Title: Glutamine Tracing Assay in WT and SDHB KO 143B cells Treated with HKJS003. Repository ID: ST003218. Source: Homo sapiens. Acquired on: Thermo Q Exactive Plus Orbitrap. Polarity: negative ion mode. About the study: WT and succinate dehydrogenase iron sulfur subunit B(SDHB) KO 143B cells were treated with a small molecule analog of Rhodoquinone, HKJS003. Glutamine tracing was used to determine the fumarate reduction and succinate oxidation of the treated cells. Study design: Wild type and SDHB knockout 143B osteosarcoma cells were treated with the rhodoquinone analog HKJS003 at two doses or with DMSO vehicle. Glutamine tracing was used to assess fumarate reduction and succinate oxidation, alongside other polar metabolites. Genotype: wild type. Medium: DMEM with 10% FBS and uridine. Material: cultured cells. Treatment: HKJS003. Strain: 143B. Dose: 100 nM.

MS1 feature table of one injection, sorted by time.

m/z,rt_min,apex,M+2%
77.968,6.93,5.7e4,-
78.958,6.93,5.5e4,-
137.986,6.96,1.1e5,-
155.045,6.96,6.4e4,-
242.041,6.98,2.8e5,-
174.954,6.98,8.7e4,-
427.087,6.98,8.2e4,-
155.946,6.98,6.0e4,-
308.013,6.99,1.1e5,-
260.039,7.01,6.1e4,-
117.019,7.03,1.9e5,-
153.091,7.03,7.2e4,-
93.045,7.03,7.0e4,-
79.029,7.03,6.9e4,-
155.070,7.03,5.7e4,-
88.003,7.03,5.3e4,-
122.966,7.05,7.9e4,-
72.008,7.05,7.4e4,-
94.992,7.05,6.4e4,-
140.965,7.05,5.3e4,-
74.992,7.08,1.3e5,-
194.939,7.08,9.7e4,-
187.081,7.08,6.6e4,-
108.019,7.10,4.0e5,-
117.020,7.10,1.9e5,-
162.959,7.10,1.7e5,-
200.057,7.10,1.5e5,-
158.035,7.10,1.4e5,-
199.062,7.10,1.4e5,-
155.035,7.10,1.3e5,-
243.100,7.10,1.3e5,-
185.046,7.10,1.1e5,-
132.039,7.10,1.1e5,-
197.083,7.10,9.9e4,-
170.046,7.10,9.9e4,-
228.932,7.10,9.8e4,-
172.051,7.10,9.2e4,-
190.062,7.10,8.7e4,-
149.035,7.10,8.4e4,-
218.104,7.10,8.3e4,-
217.073,7.10,8.0e4,-
180.957,7.10,7.7e4,-
158.054,7.10,7.4e4,-
206.046,7.10,7.2e4,-
144.019,7.10,7.1e4,-
126.019,7.10,7.1e4,-
139.975,7.10,6.8e4,-
215.057,7.10,6.8e4,-
119.043,7.10,6.6e4,-
162.040,7.10,6.5e4,-
122.071,7.10,6.2e4,-
222.078,7.10,5.9e4,-
137.071,7.10,5.8e4,-
123.038,7.10,5.6e4,-
270.111,7.10,5.3e4,-
178.073,7.10,5.3e4,-
199.073,7.13,1.2e5,-
187.073,7.13,8.0e4,-
147.055,7.13,7.3e4,-
180.077,7.13,7.3e4,-
189.041,7.13,7.3e4,-
164.065,7.13,6.8e4,-
95.060,7.13,6.6e4,-
168.041,7.13,6.4e4,-
135.038,7.13,6.1e4,-
182.056,7.13,5.7e4,-
227.069,7.13,5.6e4,-
169.123,7.13,5.5e4,-
117.045,7.15,7.8e4,-
218.068,7.15,7.3e4,-
94.040,7.15,7.0e4,-
123.030,7.15,6.9e4,-
118.004,7.15,6.6e4,-
192.077,7.15,6.1e4,-
220.084,7.15,5.9e4,-
97.028,7.15,5.5e4,-
242.052,7.18,2.8e5,-
182.047,7.18,9.9e4,-
220.007,7.18,8.6e4,-
215.093,7.18,8.4e4,-
142.050,7.18,6.6e4,-
139.014,7.18,6.5e4,-
146.046,7.18,6.1e4,-
149.082,7.18,6.0e4,-
198.954,7.18,5.3e4,-
71.013,7.20,2.3e5,-
153.016,7.20,8.5e4,-
145.086,7.20,6.9e4,-
113.023,7.22,2.4e5,-
165.019,7.22,5.8e4,-
323.079,7.25,3.1e5,-
96.976,7.25,1.6e5,-
74.992,7.25,1.5e5,-
255.822,7.25,1.4e5,-
257.819,7.25,1.1e5,-
322.083,7.25,8.2e4,-
144.110,7.25,7.6e4,-
99.044,7.25,6.3e4,-
164.038,7.27,3.7e5,-
94.003,7.27,2.3e5,-
126.055,7.27,8.6e4,-
221.997,7.27,7.1e4,-
165.005,7.27,6.3e4,-
335.050,7.27,5.6e4,-
213.149,7.27,5.3e4,-
169.833,7.30,2.2e5,-
173.092,7.30,2.1e5,-
366.109,7.30,1.8e5,-
240.089,7.30,1.7e5,-
167.836,7.30,1.3e5,-
104.024,7.30,1.1e5,-
199.133,7.30,8.0e4,-
119.946,7.30,6.5e4,-
173.118,7.30,6.5e4,-
111.044,7.30,5.3e4,-
260.980,7.30,2.8e5,-
166.012,7.32,1.0e5,-
201.802,7.32,6.9e4,-
83.013,7.32,6.0e4,-
136.891,7.34,3.0e5,-
258.982,7.34,2.6e5,-
209.787,7.34,1.2e5,-
170.832,7.34,8.8e4,-
169.086,7.34,7.3e4,-
310.062,7.35,2.3e5,4
305.045,7.35,1.6e5,-
329.153,7.35,8.9e4,-
378.098,7.37,1.7e5,-
171.831,7.37,1.1e5,-
144.029,7.37,8.0e4,-
220.084,7.37,6.8e4,-
284.033,7.37,6.0e4,-
254.882,7.37,5.4e4,-
252.884,7.37,5.4e4,-
471.079,7.37,8.3e4,-
362.957,7.37,5.5e4,-
123.019,7.39,3.2e5,-
152.046,7.39,2.9e5,-
228.089,7.39,2.8e5,-
225.089,7.39,2.7e5,-
117.020,7.39,2.6e5,-
166.061,7.39,2.2e5,-
107.037,7.39,2.2e5,-
174.078,7.39,2.2e5,-
178.061,7.39,2.1e5,-
155.035,7.39,2.0e5,-
205.073,7.39,2.0e5,-
318.010,7.39,2.0e5,-
255.100,7.39,1.8e5,-
159.030,7.39,1.8e5,-
185.046,7.39,1.6e5,-
241.084,7.39,1.5e5,-
177.041,7.39,1.5e5,-
360.011,7.39,1.5e5,-
172.051,7.39,1.4e5,-
224.094,7.39,1.4e5,-
172.070,7.39,1.4e5,-
148.062,7.39,1.3e5,-
188.093,7.39,1.3e5,-
226.073,7.39,1.3e5,-
232.084,7.39,1.3e5,-
266.116,7.39,1.2e5,-
158.054,7.39,1.2e5,-
201.089,7.39,1.2e5,-
168.041,7.39,1.1e5,-
190.062,7.39,1.1e5,-
141.030,7.39,1.1e5,-
122.071,7.39,1.0e5,-
212.057,7.39,1.0e5,-
245.115,7.39,1.0e5,-
282.111,7.39,9.9e4,-
149.035,7.39,9.9e4,-
218.068,7.39,9.9e4,-
170.046,7.39,9.7e4,-
115.029,7.39,8.8e4,-
182.056,7.39,8.2e4,-
222.078,7.39,7.8e4,-
229.073,7.39,7.2e4,-
304.999,7.39,7.2e4,-
254.105,7.39,7.2e4,-
258.100,7.39,6.9e4,-
155.045,7.39,6.7e4,-
126.019,7.39,6.6e4,-
271.096,7.39,6.6e4,-
94.040,7.39,6.5e4,-
238.073,7.39,6.5e4,-
259.095,7.39,6.3e4,-
238.085,7.39,6.2e4,-
156.041,7.39,6.2e4,-
242.068,7.39,5.9e4,-
252.090,7.39,5.8e4,-
235.084,7.39,5.4e4,-
272.116,7.39,5.2e4,-
244.120,7.39,5.2e4,-
303.002,7.40,1.9e5,-
282.034,7.42,3.8e5,-
211.931,7.42,1.4e5,-
182.929,7.42,1.2e5,-
253.121,7.42,1.0e5,-
168.831,7.44,2.9e5,-
136.876,7.44,2.3e5,-
138.874,7.44,2.0e5,-
135.894,7.44,1.1e5,-
140.872,7.44,8.3e4,-
112.922,7.44,7.7e4,-
244.167,7.44,6.9e4,-
202.803,7.44,6.8e4,-
438.985,7.44,6.3e4,-
141.091,7.44,5.5e4,-
329.923,7.45,2.3e5,-
336.899,7.46,3.9e5,-
192.051,7.46,2.6e5,-
152.883,7.46,2.1e5,-
338.966,7.46,1.6e5,85
259.921,7.46,1.5e5,-
200.806,7.46,1.4e5,-
144.865,7.46,1.4e5,-
169.833,7.46,1.4e5,-
302.990,7.46,1.2e5,-
110.925,7.46,1.1e5,-
116.003,7.46,9.1e4,-
212.928,7.46,7.2e4,-
212.839,7.46,6.5e4,-
137.986,7.46,6.1e4,-
286.772,7.46,5.8e4,-
247.048,7.46,5.3e4,-
257.925,7.47,2.0e5,-
266.804,7.47,1.1e5,-
260.918,7.47,9.4e4,-
396.865,7.47,8.7e4,-
78.958,7.49,2.1e5,-
406.903,7.49,1.8e5,14
150.886,7.49,1.8e5,-
145.061,7.49,1.7e5,-
252.055,7.49,1.6e5,-
193.013,7.49,1.4e5,-
275.936,7.49,1.1e5,-
210.842,7.49,1.0e5,-
383.143,7.49,8.1e4,-
371.009,7.49,7.8e4,-
154.880,7.49,7.1e4,-
289.909,7.49,7.0e4,-
338.895,7.49,5.2e4,-
276.932,7.51,4.5e5,-
311.912,7.51,2.7e5,-
114.030,7.51,2.4e5,-
254.939,7.51,1.5e5,-
159.905,7.51,1.3e5,-
158.039,7.51,1.1e5,-
286.046,7.51,1.0e5,-
380.906,7.51,9.6e4,-
315.905,7.51,9.6e4,-
146.862,7.51,8.4e4,-
192.889,7.51,8.1e4,-
389.020,7.51,6.8e4,-
177.859,7.51,6.6e4,-
304.016,7.51,6.5e4,-
356.916,7.51,6.1e4,-
440.873,7.51,5.9e4,-
118.000,7.51,5.8e4,-
233.934,7.51,5.7e4,-
337.899,7.52,8.5e4,-
134.883,7.54,3.2e5,-
363.023,7.54,2.7e5,-
144.869,7.54,1.8e5,-
369.128,7.54,8.3e4,-
277.932,7.54,7.8e4,-
208.845,7.54,7.1e4,-
140.071,7.54,6.4e4,-
284.049,7.56,4.3e5,-
252.942,7.56,4.2e5,-
418.113,7.56,3.5e5,48
140.046,7.56,2.3e5,-
160.062,7.56,2.3e5,-
248.054,7.56,2.2e5,-
117.020,7.56,2.1e5,-
97.003,7.56,1.7e5,-
126.030,7.56,1.6e5,-
151.062,7.56,1.6e5,-
196.064,7.56,1.5e5,-
137.046,7.56,1.4e5,-
172.028,7.56,1.2e5,-
170.046,7.56,1.2e5,-
267.035,7.56,9.3e4,-
227.069,7.56,9.0e4,-
215.093,7.56,8.6e4,-
200.951,7.56,8.4e4,-
236.928,7.56,8.3e4,-
219.088,7.56,8.3e4,-
164.065,7.56,7.0e4,-
312.091,7.56,5.9e4,-
232.094,7.56,5.9e4,-
441.001,7.56,5.8e4,-
96.921,7.59,4.1e5,-
207.068,7.59,3.9e5,-
197.957,7.59,3.0e5,-
346.891,7.59,2.7e5,40
169.097,7.59,2.5e5,-
146.866,7.59,2.0e5,-
199.953,7.59,1.3e5,-
206.072,7.59,1.1e5,-
180.859,7.59,1.1e5,-
370.869,7.59,1.1e5,-
178.858,7.59,8.0e4,-
220.084,7.59,6.2e4,-
250.085,7.59,6.1e4,-
72.942,7.59,5.8e4,-
266.081,7.59,5.3e4,-
108.901,7.61,1.8e5,-
310.902,7.61,1.7e5,-
286.880,7.61,1.4e5,-
132.945,7.61,1.1e5,-
251.945,7.61,1.1e5,-
288.877,7.61,1.1e5,-
328.925,7.61,9.9e4,-
302.928,7.61,7.9e4,-
348.087,7.61,7.9e4,-
362.027,7.61,7.5e4,-
209.094,7.61,7.4e4,-
234.100,7.61,6.2e4,-
253.942,7.61,7.7e4,-
292.892,7.63,1.4e5,-
174.946,7.63,1.0e5,-
149.035,7.63,9.9e4,-
70.945,7.63,7.4e4,-
217.084,7.63,7.3e4,-
280.132,7.63,5.6e4,-
335.903,7.64,1.0e5,-
364.890,7.66,2.2e5,40
220.049,7.66,1.8e5,-
287.912,7.66,1.8e5,-
234.931,7.66,1.7e5,-
112.998,7.66,1.4e5,-
218.104,7.66,1.4e5,-
187.097,7.66,1.3e5,-
110.898,7.66,1.2e5,-
176.057,7.66,1.1e5,-
168.041,7.66,9.9e4,-
311.094,7.66,9.1e4,-
177.859,7.66,8.7e4,-
190.892,7.66,8.7e4,-
242.961,7.66,7.4e4,-
202.803,7.66,6.2e4,-
278.929,7.66,6.1e4,-
346.879,7.66,5.4e4,-
280.104,7.66,2.8e5,-
233.924,7.66,2.1e5,-
268.801,7.66,1.9e5,-
239.105,7.66,1.8e5,-
306.077,7.66,1.7e5,-
270.798,7.66,1.1e5,-
234.922,7.66,9.5e4,-
284.775,7.66,6.1e4,-
209.934,7.68,4.5e5,-
290.088,7.68,4.3e5,-
117.018,7.68,2.4e5,-
326.065,7.68,2.1e5,29
282.034,7.68,2.0e5,-
154.946,7.68,1.7e5,-
207.088,7.68,1.6e5,-
158.081,7.68,1.6e5,-
360.011,7.68,1.0e5,-
268.902,7.68,1.0e5,-
84.019,7.68,9.9e4,-
174.860,7.68,7.3e4,-
105.018,7.68,7.1e4,-
208.085,7.68,7.0e4,-
129.029,7.68,6.8e4,-
163.039,7.68,6.8e4,-
438.985,7.68,5.9e4,-
225.054,7.68,5.8e4,-
417.180,7.68,5.3e4,-
270.899,7.68,5.3e4,-
361.008,7.69,3.8e5,-
318.010,7.69,2.0e5,-
309.096,7.69,9.8e4,-
328.169,7.69,8.7e4,-
132.867,7.71,2.6e5,-
211.973,7.71,2.3e5,-
142.050,7.71,1.7e5,-
294.179,7.71,1.3e5,-
199.062,7.71,1.2e5,-
239.077,7.71,1.1e5,-
171.831,7.71,1.0e5,-
136.862,7.71,1.0e5,-
247.041,7.71,9.1e4,-
245.924,7.71,7.5e4,-
358.126,7.71,5.5e4,-
88.003,7.73,2.7e5,-
248.919,7.73,2.3e5,-
369.121,7.73,1.9e5,-
169.833,7.73,1.9e5,-
201.802,7.73,1.8e5,-
134.864,7.73,1.7e5,-
132.019,7.73,1.6e5,-
116.034,7.73,1.4e5,-
182.047,7.73,1.1e5,-
167.057,7.73,9.2e4,-
102.018,7.73,8.5e4,-
192.066,7.73,7.8e4,-
